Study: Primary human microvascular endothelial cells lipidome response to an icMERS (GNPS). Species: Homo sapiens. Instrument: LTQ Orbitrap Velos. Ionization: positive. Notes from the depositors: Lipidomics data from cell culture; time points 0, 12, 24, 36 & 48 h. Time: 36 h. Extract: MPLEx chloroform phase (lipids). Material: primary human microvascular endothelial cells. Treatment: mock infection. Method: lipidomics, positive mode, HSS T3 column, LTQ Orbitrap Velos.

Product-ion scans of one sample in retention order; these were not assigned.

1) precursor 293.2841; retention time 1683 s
	97.119 = 0.08
	109.096 = 0.12
	111.138 = 0.06
	121.132 = 0.04
	123.114 = 0.14
	149.107 = 0.07
	151.188 = 0.07
	163.149 = 0.06
	165.207 = 0.07
	167.150 = 0.32
	177.225 = 0.13
	179.174 = 0.07
	181.214 = 0.04
	191.219 = 0.28
	219.253 = 0.04
	235.269 = 0.07
	275.315 = 1.00
	276.114 = 0.06

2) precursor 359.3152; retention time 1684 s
	95.085 = 0.03
	102.091 = 0.11
	109.102 = 0.03
	135.081 = 0.02
	135.117 = 0.03
	149.060 = 0.04
	149.133 = 0.02
	163.076 = 0.05
	173.097 = 0.04
	189.128 = 0.02
	191.107 = 1.00
	205.123 = 0.03
	283.264 = 0.03
	284.267 = 0.02
	296.332 = 0.17
	297.334 = 0.03
	303.078 = 0.04
	340.358 = 0.03

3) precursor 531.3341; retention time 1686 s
	140.107 = 0.20
	149.132 = 0.02
	227.201 = 0.02
	250.178 = 0.03
	264.269 = 0.14
	265.178 = 0.09
	265.272 = 0.03
	309.162 = 0.04
	377.303 = 0.13
	390.140 = 0.02
	404.275 = 0.07
	418.286 = 0.03
	419.198 = 0.03
	419.301 = 1.00
	439.413 = 0.02
	446.361 = 0.06
	473.394 = 0.05
	475.260 = 0.23

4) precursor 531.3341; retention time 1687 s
	264.317 = 0.05
	265.280 = 0.02
	377.320 = 0.03
	401.298 = 0.02
	404.340 = 0.02
	419.294 = 1.00
	420.002 = 0.03
	437.053 = 0.02
	446.379 = 0.09
	457.365 = 0.04
	471.206 = 0.03
	473.382 = 0.08
	475.436 = 0.33
	495.590 = 0.05
	496.398 = 0.03
	513.506 = 0.21
	514.475 = 0.06
	522.764 = 0.03

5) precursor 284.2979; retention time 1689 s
	60.068 = 0.08
	68.989 = 0.17
	74.057 = 0.16
	85.117 = 0.13
	112.021 = 0.05
	134.024 = 0.07
	137.127 = 0.05
	149.186 = 0.09
	200.230 = 0.28
	213.200 = 0.13
	227.255 = 0.11
	228.267 = 0.13
	238.170 = 0.13
	239.298 = 0.10
	248.256 = 0.27
	249.183 = 0.08
	256.292 = 0.19
	266.333 = 1.00

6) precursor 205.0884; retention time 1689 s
	102.947 = 0.26
	114.964 = 0.27
	121.102 = 0.75
	126.070 = 0.26
	135.081 = 0.95
	135.118 = 0.57
	149.132 = 1.00
	163.147 = 0.31
	177.092 = 0.33
	177.128 = 0.32
	205.090 = 0.72

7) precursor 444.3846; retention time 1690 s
	188.147 = 0.14
	223.145 = 0.18
	224.121 = 0.20
	257.113 = 0.09
	300.341 = 0.28
	311.378 = 0.74
	325.284 = 0.32
	356.384 = 0.10
	371.366 = 0.10
	386.430 = 0.21
	388.245 = 0.41
	399.422 = 0.10
	400.296 = 0.08
	408.465 = 0.08
	409.263 = 0.11
	416.351 = 0.08
	426.319 = 1.00
	427.297 = 0.84

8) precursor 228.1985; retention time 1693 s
	109.080 = 0.03
	115.100 = 0.01
	129.044 = 0.02
	147.177 = 0.01
	151.142 = 0.04
	155.074 = 0.01
	175.160 = 0.45
	193.162 = 0.92
	210.240 = 0.14
	211.179 = 1.00

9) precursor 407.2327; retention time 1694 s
	111.091 = 0.08
	123.129 = 0.02
	137.032 = 0.03
	164.970 = 0.03
	166.969 = 0.02
	182.959 = 0.13
	249.157 = 0.02
	277.029 = 0.18
	295.045 = 1.00
	351.254 = 0.01
	371.407 = 0.02
	388.333 = 0.01
	389.348 = 0.12

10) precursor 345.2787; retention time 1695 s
	149.060 = 0.01
	173.097 = 0.05
	177.092 = 0.01
	191.107 = 0.01
	201.128 = 0.40
	215.143 = 0.01
	219.138 = 0.04
	289.100 = 0.03
	345.279 = 1.00

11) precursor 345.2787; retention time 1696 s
	135.124 = 0.02
	149.117 = 0.05
	163.152 = 0.02
	173.059 = 0.06
	201.113 = 1.00
	203.226 = 0.02
	217.209 = 0.03
	219.134 = 0.12
	229.234 = 0.01
	233.239 = 0.02
	247.311 = 0.03
	257.106 = 0.02
	261.319 = 0.03
	271.265 = 0.01
	289.186 = 0.10
	309.262 = 0.02
	327.275 = 0.14
	328.348 = 0.02

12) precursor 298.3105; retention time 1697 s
	85.100 = 0.04
	130.160 = 0.05
	137.079 = 0.04
	168.156 = 0.04
	183.233 = 0.04
	197.216 = 0.04
	200.216 = 0.08
	207.099 = 0.06
	228.238 = 0.18
	239.153 = 0.05
	242.240 = 0.06
	247.134 = 0.05
	252.098 = 0.10
	253.250 = 0.06
	257.218 = 0.04
	262.322 = 0.13
	280.341 = 1.00
	281.250 = 0.40

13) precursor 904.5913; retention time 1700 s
	213.170 = 0.17
	227.286 = 0.42
	372.449 = 0.19
	511.437 = 0.17
	545.401 = 0.18
	636.658 = 0.23
	645.612 = 0.50
	659.440 = 0.15
	710.922 = 0.17
	719.822 = 0.86
	760.742 = 0.20
	817.581 = 0.70
	818.604 = 0.41
	819.771 = 0.46
	829.701 = 0.21
	846.615 = 0.21
	871.998 = 0.32
	886.875 = 1.00

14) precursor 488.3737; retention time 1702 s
	123.081 = 0.06
	135.081 = 0.16
	135.117 = 0.06
	149.096 = 0.22
	149.133 = 0.07
	163.076 = 0.07
	163.112 = 0.07
	163.148 = 0.10
	177.092 = 0.15
	181.086 = 0.08
	187.148 = 0.09
	191.143 = 0.16
	205.159 = 0.51
	209.155 = 0.07
	215.143 = 0.14
	233.154 = 1.00
	251.165 = 0.70
	453.337 = 0.06

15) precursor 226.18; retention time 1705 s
	93.070 = 0.02
	95.085 = 0.07
	107.086 = 0.07
	121.101 = 0.03
	125.096 = 0.02
	131.086 = 0.04
	147.117 = 0.02
	149.133 = 0.04
	163.148 = 0.15
	173.133 = 0.29
	180.139 = 0.02
	180.175 = 0.12
	181.159 = 0.06
	191.143 = 0.11
	198.186 = 0.06
	208.170 = 0.23
	209.154 = 0.21
	226.181 = 1.00

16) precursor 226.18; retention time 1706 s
	95.109 = 0.01
	149.140 = 0.02
	163.186 = 0.03
	173.208 = 0.34
	180.169 = 0.02
	191.174 = 0.33
	208.187 = 1.00
	209.171 = 0.56

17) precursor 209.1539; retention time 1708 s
	107.136 = 0.04
	111.118 = 0.03
	113.087 = 0.02
	125.122 = 0.05
	127.090 = 0.04
	139.103 = 0.02
	147.095 = 0.04
	149.021 = 0.36
	151.137 = 0.02
	163.167 = 0.11
	165.217 = 0.03
	166.144 = 0.05
	167.074 = 0.20
	173.146 = 0.54
	181.188 = 0.04
	182.220 = 0.02
	191.105 = 1.00
	192.178 = 0.08

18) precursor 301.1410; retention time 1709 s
	123.132 = 0.07
	161.129 = 0.11
	175.120 = 0.11
	203.171 = 0.22
	215.165 = 0.09
	217.212 = 0.14
	227.188 = 0.12
	231.208 = 0.07
	239.297 = 0.12
	240.285 = 0.40
	243.776 = 0.05
	245.229 = 0.39
	255.249 = 0.20
	266.267 = 0.09
	269.262 = 0.05
	283.285 = 0.91
	284.265 = 1.00
	287.253 = 0.05

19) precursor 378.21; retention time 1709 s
	99.044 = 0.22
	153.132 = 0.17
	160.852 = 0.18
	161.903 = 0.15
	319.300 = 0.66
	322.129 = 1.00
	339.821 = 0.18
	360.297 = 0.22
	360.323 = 0.19

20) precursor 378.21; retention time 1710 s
	101.135 = 0.13
	113.057 = 0.08
	123.157 = 0.13
	139.082 = 0.06
	165.205 = 0.06
	194.974 = 0.08
	251.301 = 0.11
	290.296 = 0.09
	301.274 = 0.08
	306.218 = 0.07
	313.825 = 0.06
	315.344 = 0.10
	318.302 = 0.12
	321.153 = 0.19
	322.181 = 0.36
	333.413 = 0.07
	360.310 = 1.00
	361.365 = 0.79

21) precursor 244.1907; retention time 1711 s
	93.070 = 0.04
	95.085 = 0.09
	97.065 = 0.04
	97.101 = 0.24
	99.080 = 0.02
	107.086 = 0.12
	109.101 = 0.04
	111.080 = 0.07
	111.117 = 0.06
	121.101 = 0.15
	123.117 = 0.04
	125.096 = 0.04
	135.117 = 0.03
	163.148 = 1.00
	181.159 = 0.94
	198.186 = 0.14
	227.165 = 0.34
	244.191 = 0.08

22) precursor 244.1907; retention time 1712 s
	163.177 = 0.05
	181.198 = 0.11
	198.224 = 0.13
	216.239 = 0.09
	227.180 = 1.00

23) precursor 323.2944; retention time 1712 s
	95.085 = 0.55
	109.101 = 0.78
	111.117 = 0.22
	113.060 = 1.00
	123.081 = 0.34
	123.117 = 0.73
	127.076 = 0.34
	137.096 = 0.40
	137.133 = 0.71
	141.091 = 0.27
	151.112 = 0.27
	151.148 = 0.58
	155.107 = 0.36
	165.164 = 0.30
	179.144 = 0.27
	277.289 = 0.31
	305.285 = 0.41
	323.294 = 0.90

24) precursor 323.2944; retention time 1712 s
	137.128 = 0.13
	151.157 = 0.12
	165.180 = 0.11
	169.111 = 0.13
	179.158 = 0.11
	183.126 = 0.14
	193.211 = 0.12
	197.161 = 0.19
	207.215 = 0.09
	211.188 = 0.17
	225.184 = 0.20
	239.174 = 0.25
	249.267 = 0.17
	253.238 = 0.14
	267.260 = 0.14
	277.305 = 0.42
	287.284 = 0.13
	305.302 = 1.00

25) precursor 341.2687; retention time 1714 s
	81.059 = 0.21
	83.078 = 0.10
	97.103 = 0.47
	109.074 = 0.36
	116.970 = 0.12
	123.162 = 0.21
	137.118 = 0.15
	170.206 = 0.10
	228.200 = 0.23
	229.213 = 0.18
	267.329 = 0.88
	281.290 = 0.50
	285.284 = 0.90
	296.341 = 0.13
	299.301 = 0.59
	305.360 = 0.16
	313.377 = 0.16
	323.348 = 1.00

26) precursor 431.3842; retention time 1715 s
	149.112 = 0.08
	173.087 = 0.24
	175.182 = 0.09
	191.197 = 0.09
	198.193 = 0.10
	209.245 = 0.13
	226.139 = 0.11
	227.161 = 0.13
	228.212 = 0.55
	244.101 = 1.00
	272.211 = 0.06
	273.157 = 0.08
	311.262 = 0.13
	371.316 = 0.07
	373.313 = 0.08
	375.156 = 0.23
	413.384 = 0.55
	414.438 = 0.12

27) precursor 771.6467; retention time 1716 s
	298.250 = 0.28
	299.251 = 0.17
	309.368 = 0.19
	473.376 = 0.82
	474.254 = 0.85
	486.976 = 0.22
	493.278 = 0.18
	505.462 = 0.17
	656.608 = 0.16
	673.689 = 0.33
	711.664 = 0.18
	712.607 = 0.33
	713.611 = 0.19
	735.702 = 0.15
	736.632 = 0.28
	746.615 = 0.20
	753.656 = 0.98
	754.576 = 1.00

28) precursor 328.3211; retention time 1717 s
	95.085 = 0.10
	97.101 = 0.06
	109.101 = 0.07
	111.117 = 0.04
	123.117 = 0.05
	137.133 = 0.02
	156.175 = 0.03
	212.238 = 0.02
	249.257 = 0.02
	267.268 = 0.06
	298.312 = 0.02
	300.327 = 0.01
	310.311 = 0.31
	311.295 = 0.88
	328.322 = 1.00

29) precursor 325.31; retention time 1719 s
	95.085 = 0.17
	97.101 = 0.17
	109.101 = 0.22
	111.117 = 0.20
	121.101 = 0.07
	123.117 = 0.20
	125.096 = 0.08
	125.133 = 0.09
	135.117 = 0.09
	137.132 = 0.10
	149.133 = 0.13
	151.148 = 0.10
	163.148 = 0.07
	177.164 = 0.06
	191.180 = 0.07
	289.290 = 0.12
	307.300 = 0.19
	325.307 = 1.00

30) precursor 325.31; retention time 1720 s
	109.137 = 0.04
	125.123 = 0.05
	149.186 = 0.05
	165.155 = 0.05
	171.194 = 0.05
	185.152 = 0.05
	191.247 = 0.05
	199.226 = 0.07
	213.206 = 0.09
	227.226 = 0.09
	241.204 = 0.12
	255.249 = 0.12
	269.290 = 0.13
	279.279 = 0.04
	280.234 = 0.05
	283.299 = 0.08
	289.254 = 0.20
	307.318 = 1.00

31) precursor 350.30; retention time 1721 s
	85.096 = 0.05
	109.146 = 0.09
	123.154 = 0.05
	151.195 = 0.07
	177.162 = 0.07
	192.222 = 0.05
	196.179 = 0.07
	206.152 = 0.06
	247.095 = 0.05
	250.148 = 0.06
	293.076 = 0.09
	304.362 = 0.08
	308.308 = 0.08
	315.269 = 0.08
	318.273 = 0.05
	332.349 = 1.00
	333.284 = 0.61
	333.968 = 0.07

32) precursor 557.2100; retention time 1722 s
	183.170 = 0.14
	311.342 = 0.06
	340.100 = 0.17
	353.258 = 0.06
	371.379 = 0.11
	427.248 = 0.06
	481.137 = 0.06
	483.394 = 0.06
	497.359 = 0.09
	499.401 = 0.11
	500.473 = 0.07
	501.403 = 0.14
	511.946 = 0.06
	522.476 = 0.08
	538.387 = 0.20
	539.565 = 0.84
	540.346 = 1.00
	549.134 = 0.31

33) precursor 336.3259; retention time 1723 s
	111.145 = 0.28
	161.208 = 0.09
	164.184 = 0.15
	178.211 = 0.19
	179.181 = 0.07
	180.179 = 0.27
	206.255 = 0.29
	208.238 = 0.14
	220.250 = 0.26
	222.220 = 0.16
	224.218 = 0.10
	234.264 = 0.36
	236.215 = 0.08
	262.217 = 0.14
	301.342 = 0.12
	306.367 = 0.16
	318.374 = 1.00
	319.352 = 0.26

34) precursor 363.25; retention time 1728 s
	99.088 = 0.04
	139.062 = 0.04
	149.107 = 0.08
	153.057 = 0.03
	195.166 = 0.03
	223.267 = 0.03
	247.139 = 0.16
	251.135 = 1.00
	261.313 = 0.02
	265.146 = 0.04
	279.302 = 0.03
	289.313 = 0.02
	305.281 = 0.05
	306.157 = 0.02
	307.172 = 0.15
	321.352 = 0.03
	327.332 = 0.02
	345.298 = 0.28

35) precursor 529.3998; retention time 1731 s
	320.320 = 0.07
	321.299 = 0.07
	339.298 = 0.07
	392.343 = 0.08
	397.334 = 0.09
	429.431 = 0.08
	455.277 = 0.16
	469.363 = 0.08
	471.841 = 0.07
	473.287 = 0.46
	485.457 = 0.12
	487.542 = 0.08
	493.429 = 0.18
	494.389 = 0.28
	511.334 = 1.00
	512.314 = 0.37
	520.310 = 0.09
	521.387 = 0.12

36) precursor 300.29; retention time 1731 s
	83.032 = 0.03
	109.068 = 0.06
	140.035 = 0.08
	155.195 = 0.02
	159.197 = 0.05
	168.160 = 0.09
	175.124 = 0.05
	208.245 = 0.03
	211.172 = 0.04
	216.028 = 0.02
	227.108 = 0.02
	240.168 = 0.18
	244.141 = 0.14
	245.252 = 0.02
	246.988 = 0.03
	254.308 = 0.10
	265.325 = 0.03
	282.303 = 1.00

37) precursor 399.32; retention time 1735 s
	183.228 = 0.08
	199.016 = 0.11
	215.187 = 0.03
	255.231 = 0.09
	265.269 = 0.05
	273.263 = 0.04
	287.219 = 0.03
	299.103 = 1.00
	300.292 = 0.05
	311.372 = 0.39
	315.288 = 0.04
	325.312 = 0.05
	343.345 = 0.20
	353.351 = 0.06
	354.404 = 0.04
	371.423 = 0.05
	381.353 = 0.83
	382.419 = 0.24

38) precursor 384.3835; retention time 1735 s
	95.085 = 0.01
	300.326 = 0.01
	324.326 = 0.01
	354.374 = 0.02
	355.377 = 0.18
	356.380 = 0.09
	366.373 = 0.06
	384.384 = 1.00

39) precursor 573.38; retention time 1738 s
	103.132 = 0.61
	104.033 = 0.54
	110.938 = 0.57
	118.991 = 0.48
	133.086 = 1.00
	137.056 = 0.63
	157.940 = 0.57
	398.121 = 0.60
	461.356 = 0.87
	485.430 = 0.58
	525.880 = 0.60
	571.352 = 0.56

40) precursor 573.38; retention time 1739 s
	255.183 = 0.07
	291.205 = 0.04
	419.405 = 0.04
	435.726 = 0.03
	438.337 = 0.05
	443.301 = 0.05
	461.439 = 0.13
	485.501 = 0.04
	513.427 = 0.05
	515.332 = 0.14
	517.283 = 0.09
	529.344 = 0.04
	537.378 = 0.09
	554.435 = 0.08
	555.472 = 0.46
	556.378 = 0.12
	564.224 = 1.00
	565.017 = 0.18

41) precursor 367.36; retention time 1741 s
	95.073 = 0.05
	109.072 = 0.12
	111.107 = 0.07
	123.097 = 0.16
	125.067 = 0.06
	137.151 = 0.07
	151.146 = 0.15
	165.137 = 0.09
	179.193 = 0.05
	205.251 = 0.04
	233.237 = 0.06
	241.271 = 0.04
	293.243 = 0.04
	307.296 = 0.07
	311.375 = 0.06
	323.369 = 0.05
	331.359 = 0.21
	349.334 = 1.00

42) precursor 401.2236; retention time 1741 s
	149.061 = 0.01
	233.117 = 0.01
	289.100 = 0.01
	300.327 = 0.01
	311.295 = 0.48
	312.299 = 0.12
	345.162 = 0.25
	365.323 = 0.01
	383.331 = 0.02
	401.225 = 1.00

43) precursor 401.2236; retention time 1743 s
	135.122 = 0.02
	149.173 = 0.02
	195.157 = 0.02
	217.158 = 0.02
	233.192 = 0.03
	247.247 = 0.02
	275.331 = 0.02
	301.306 = 0.02
	311.322 = 1.00
	312.297 = 0.31
	313.264 = 0.02
	345.187 = 0.45
	346.199 = 0.02
	355.420 = 0.02
	356.318 = 0.02
	365.338 = 0.05
	383.329 = 0.23
	384.391 = 0.05

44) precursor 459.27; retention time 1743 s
	123.117 = 0.01
	149.060 = 0.01
	291.079 = 0.02
	347.141 = 0.27
	402.228 = 0.10
	403.202 = 1.00
	441.256 = 0.01

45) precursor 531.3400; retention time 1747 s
	101.987 = 0.02
	109.102 = 0.02
	214.263 = 0.02
	229.142 = 0.02
	264.269 = 0.12
	265.272 = 0.04
	309.161 = 0.08
	363.142 = 0.03
	367.759 = 0.02
	419.197 = 0.17
	441.254 = 0.06
	446.363 = 0.05
	457.261 = 0.02
	475.260 = 1.00

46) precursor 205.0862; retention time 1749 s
	104.958 = 0.37
	121.101 = 0.51
	135.081 = 0.87
	135.117 = 0.71
	149.133 = 1.00
	165.856 = 0.49
	177.092 = 0.97

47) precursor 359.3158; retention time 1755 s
	123.143 = 0.02
	149.137 = 0.02
	189.198 = 0.03
	191.197 = 0.35
	205.228 = 0.05
	215.162 = 0.03
	217.222 = 0.02
	219.245 = 0.02
	233.246 = 0.03
	275.268 = 0.04
	285.309 = 0.02
	303.218 = 0.17
	304.260 = 0.02
	313.334 = 0.03
	323.374 = 0.02
	340.691 = 0.03
	341.351 = 1.00
	342.342 = 0.26

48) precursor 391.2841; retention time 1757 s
	71.073 = 0.17
	85.119 = 0.20
	141.080 = 0.10
	149.001 = 1.00
	166.997 = 0.20
	233.059 = 0.23
	247.162 = 0.03
	251.130 = 0.09
	261.014 = 0.13
	279.121 = 0.75
	289.125 = 0.08
	293.303 = 0.04
	307.278 = 0.07
	321.242 = 0.03
	333.413 = 0.06
	335.324 = 0.06
	373.295 = 0.23
	374.365 = 0.03

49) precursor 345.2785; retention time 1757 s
	135.081 = 0.01
	149.060 = 0.02
	173.096 = 0.05
	175.112 = 0.01
	177.092 = 0.01
	187.112 = 0.01
	201.128 = 0.39
	215.143 = 0.01
	219.138 = 0.04
	243.175 = 0.02
	289.099 = 0.02
	345.279 = 1.00

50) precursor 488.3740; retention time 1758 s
	123.080 = 0.06
	135.081 = 0.12
	135.117 = 0.06
	149.096 = 0.15
	149.133 = 0.08
	163.149 = 0.11
	177.092 = 0.11
	181.087 = 0.09
	187.148 = 0.09
	191.144 = 0.16
	195.139 = 0.11
	205.159 = 0.49
	209.154 = 0.18
	215.143 = 0.14
	233.154 = 1.00
	251.165 = 0.90
	345.207 = 0.11
	453.336 = 0.09

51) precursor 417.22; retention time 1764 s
	123.146 = 0.02
	211.059 = 0.01
	305.146 = 0.05
	319.194 = 0.08
	359.377 = 0.01
	361.206 = 1.00
	362.209 = 0.02
	363.215 = 0.13
	373.410 = 0.01
	375.182 = 0.08
	389.338 = 0.01
	398.453 = 0.01
	399.384 = 0.12
	400.361 = 0.02

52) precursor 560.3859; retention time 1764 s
	95.085 = 0.02
	99.044 = 0.04
	133.086 = 0.05
	171.138 = 0.03
	227.201 = 1.00
	228.204 = 0.33
	229.208 = 0.03
	309.280 = 0.15
	347.142 = 0.03
	403.204 = 0.60
	417.217 = 0.04
	421.402 = 0.13
	448.412 = 0.11
	459.267 = 0.62
	472.412 = 0.02
	473.282 = 0.02
	501.328 = 0.02
	515.330 = 0.24

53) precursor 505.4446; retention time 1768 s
	193.221 = 0.02
	239.154 = 0.02
	240.116 = 0.03
	281.219 = 0.29
	311.348 = 0.02
	351.307 = 0.06
	393.336 = 1.00
	394.410 = 0.03
	417.296 = 0.03
	431.384 = 0.02
	445.456 = 0.02
	447.502 = 0.03
	459.480 = 0.02
	469.485 = 0.03
	487.508 = 0.33
	488.391 = 0.13
	490.595 = 0.02
	497.008 = 0.16

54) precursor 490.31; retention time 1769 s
	123.107 = 0.01
	151.164 = 0.02
	273.202 = 0.02
	283.022 = 0.01
	309.351 = 0.13
	317.282 = 0.01
	329.310 = 0.01
	346.320 = 0.01
	377.244 = 0.04
	378.271 = 0.08
	430.447 = 0.02
	433.270 = 0.14
	434.257 = 0.81
	455.375 = 0.05
	471.801 = 0.06
	472.517 = 0.21
	473.348 = 1.00
	481.393 = 0.02

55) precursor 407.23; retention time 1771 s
	123.154 = 0.11
	137.163 = 0.08
	165.123 = 0.06
	179.208 = 0.04
	182.924 = 0.40
	253.241 = 0.04
	277.141 = 0.12
	295.052 = 0.95
	305.331 = 0.04
	331.332 = 0.05
	347.310 = 0.07
	349.337 = 0.07
	351.165 = 0.17
	361.412 = 0.06
	365.393 = 0.05
	371.406 = 0.13
	388.751 = 0.13
	389.381 = 1.00

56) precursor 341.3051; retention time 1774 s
	81.071 = 0.23
	83.039 = 0.13
	85.122 = 0.12
	95.094 = 0.35
	97.123 = 0.40
	109.150 = 0.29
	123.094 = 0.24
	125.164 = 0.09
	137.110 = 0.17
	151.104 = 0.06
	153.123 = 0.12
	155.101 = 0.07
	170.183 = 0.09
	249.263 = 0.12
	267.248 = 0.56
	285.254 = 1.00
	313.296 = 0.06
	323.297 = 0.86

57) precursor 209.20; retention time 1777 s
	133.173 = 0.02
	135.105 = 0.06
	149.017 = 0.98
	163.055 = 0.02
	167.024 = 0.71
	167.797 = 0.01
	191.052 = 1.00
	192.143 = 0.03
	206.186 = 0.01

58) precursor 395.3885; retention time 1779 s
	95.085 = 0.45
	97.101 = 0.57
	109.101 = 1.00
	111.117 = 0.67
	123.117 = 0.76
	125.133 = 0.25
	127.112 = 0.17
	135.117 = 0.09
	137.133 = 0.50
	149.133 = 0.25
	151.148 = 0.67
	163.149 = 0.09
	165.164 = 0.26
	177.164 = 0.09
	179.180 = 0.10
	191.180 = 0.26
	193.195 = 0.13
	233.226 = 0.11

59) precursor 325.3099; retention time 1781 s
	95.085 = 0.58
	97.101 = 0.93
	99.080 = 0.23
	109.101 = 1.00
	111.081 = 0.26
	111.117 = 0.80
	121.101 = 0.49
	123.117 = 0.88
	125.133 = 0.25
	135.080 = 0.26
	135.117 = 0.37
	137.133 = 0.40
	149.133 = 0.44
	151.148 = 0.35
	153.127 = 0.33
	165.164 = 0.25
	289.290 = 0.28
	307.299 = 1.00

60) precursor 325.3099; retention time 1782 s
	111.143 = 0.04
	123.051 = 0.05
	125.077 = 0.05
	139.151 = 0.03
	163.204 = 0.04
	171.113 = 0.06
	185.190 = 0.05
	199.170 = 0.09
	213.242 = 0.10
	227.246 = 0.10
	241.282 = 0.13
	255.205 = 0.12
	265.301 = 0.04
	269.292 = 0.11
	280.186 = 0.03
	289.279 = 0.19
	293.299 = 0.04
	307.323 = 1.00

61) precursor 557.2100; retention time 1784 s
	183.175 = 0.18
	223.224 = 0.04
	251.118 = 0.03
	283.144 = 0.04
	287.072 = 0.03
	339.957 = 0.14
	371.204 = 0.05
	428.386 = 0.05
	457.348 = 0.03
	497.409 = 0.07
	499.488 = 0.11
	500.397 = 0.09
	501.332 = 0.14
	521.587 = 0.05
	538.716 = 0.11
	539.451 = 0.50
	540.176 = 1.00
	549.126 = 0.12

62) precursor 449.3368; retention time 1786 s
	99.090 = 0.03
	123.049 = 0.08
	151.171 = 0.05
	165.144 = 0.04
	183.088 = 0.05
	265.316 = 0.04
	305.294 = 0.04
	321.353 = 0.03
	373.418 = 0.05
	376.267 = 0.04
	389.432 = 0.10
	391.373 = 0.16
	393.386 = 0.13
	403.446 = 0.05
	413.469 = 0.14
	430.786 = 0.07
	431.412 = 1.00
	432.357 = 0.08

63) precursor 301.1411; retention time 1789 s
	109.122 = 0.22
	123.115 = 0.10
	135.100 = 0.24
	163.155 = 0.19
	175.152 = 0.18
	188.171 = 0.10
	189.157 = 0.10
	209.234 = 0.19
	227.261 = 0.22
	231.114 = 0.20
	241.102 = 0.17
	243.122 = 0.12
	245.247 = 0.61
	257.315 = 0.16
	265.282 = 0.22
	269.305 = 0.14
	283.261 = 1.00
	284.235 = 0.31

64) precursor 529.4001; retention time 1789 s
	123.043 = 0.01
	123.118 = 0.01
	149.063 = 0.01
	211.052 = 0.10
	267.115 = 0.21
	361.157 = 0.09
	417.220 = 1.00
	473.282 = 0.94

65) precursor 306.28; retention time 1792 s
	109.104 = 0.11
	138.146 = 0.07
	161.199 = 0.06
	166.210 = 0.07
	193.102 = 0.06
	221.174 = 0.08
	229.170 = 0.09
	232.262 = 0.22
	243.222 = 0.11
	250.139 = 0.20
	251.249 = 0.15
	253.285 = 0.06
	261.168 = 0.12
	264.025 = 0.14
	271.126 = 0.08
	278.278 = 0.14
	288.276 = 1.00
	289.168 = 0.49

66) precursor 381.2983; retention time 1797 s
	123.102 = 0.17
	137.139 = 0.07
	151.176 = 0.13
	167.196 = 0.05
	177.184 = 0.07
	179.207 = 0.07
	195.205 = 0.06
	205.121 = 0.05
	237.301 = 0.05
	253.305 = 0.05
	265.302 = 0.06
	279.334 = 0.05
	293.239 = 0.05
	307.303 = 0.08
	325.327 = 0.19
	335.368 = 0.16
	345.342 = 0.22
	363.342 = 1.00

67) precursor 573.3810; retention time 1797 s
	121.102 = 0.26
	158.114 = 0.26
	158.198 = 0.21
	193.009 = 0.20
	226.982 = 0.20
	230.266 = 0.19
	286.310 = 0.80
	287.314 = 1.00
	340.009 = 0.21
	419.351 = 0.21
	421.779 = 0.25
	461.347 = 0.71
	499.299 = 0.26

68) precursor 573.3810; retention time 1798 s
	403.396 = 0.03
	431.697 = 0.04
	461.399 = 0.18
	471.316 = 0.04
	485.547 = 0.09
	497.549 = 0.03
	499.477 = 0.04
	513.471 = 0.04
	515.251 = 0.10
	517.466 = 0.09
	531.424 = 0.06
	537.615 = 0.04
	538.466 = 0.08
	554.660 = 0.17
	555.428 = 1.00
	556.554 = 0.10
	564.325 = 0.14
	565.095 = 0.09

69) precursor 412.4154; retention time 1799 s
	170.986 = 0.04
	189.102 = 0.04
	269.318 = 0.03
	296.264 = 0.03
	301.144 = 0.28
	325.018 = 0.02
	328.158 = 0.03
	343.238 = 0.03
	349.393 = 0.03
	352.392 = 0.06
	355.254 = 0.03
	356.311 = 0.23
	357.319 = 0.03
	367.401 = 0.03
	377.315 = 0.06
	385.398 = 0.03
	394.382 = 0.50
	395.327 = 1.00

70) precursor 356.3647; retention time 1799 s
	95.086 = 0.04
	97.101 = 0.06
	100.076 = 0.11
	109.101 = 0.05
	233.154 = 0.04
	234.157 = 0.06
	270.316 = 0.03
	282.317 = 0.03
	295.300 = 0.47
	296.334 = 0.07
	297.304 = 0.04
	300.167 = 0.10
	310.306 = 0.03
	310.346 = 0.05
	325.328 = 0.03
	326.342 = 0.11
	337.366 = 0.05
	338.378 = 1.00

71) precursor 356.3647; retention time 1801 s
	131.112 = 0.02
	227.274 = 0.02
	230.889 = 0.02
	243.304 = 0.03
	254.175 = 0.02
	268.330 = 0.02
	295.349 = 0.42
	296.333 = 0.05
	297.285 = 0.02
	299.266 = 0.02
	300.222 = 0.07
	310.155 = 0.13
	311.238 = 0.07
	314.362 = 0.02
	320.373 = 0.02
	325.772 = 0.02
	338.388 = 1.00
	339.371 = 0.16

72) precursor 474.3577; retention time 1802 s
	332.245 = 0.02
	418.376 = 0.02
	419.299 = 0.14
	456.725 = 0.02
	458.386 = 1.00

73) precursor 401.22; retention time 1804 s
	95.085 = 0.01
	109.101 = 0.01
	123.117 = 0.01
	175.112 = 0.01
	253.195 = 0.01
	311.295 = 0.16
	312.298 = 0.04
	345.162 = 0.13
	365.321 = 0.04
	383.331 = 0.09
	401.225 = 1.00

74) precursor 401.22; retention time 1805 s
	163.158 = 0.04
	175.154 = 0.07
	205.201 = 0.05
	229.223 = 0.04
	239.234 = 0.05
	253.292 = 0.06
	271.249 = 0.08
	275.252 = 0.07
	300.303 = 0.08
	311.354 = 0.86
	312.310 = 0.23
	325.334 = 0.04
	345.214 = 0.84
	346.306 = 0.04
	355.328 = 0.11
	365.381 = 0.48
	383.350 = 1.00
	384.344 = 0.08
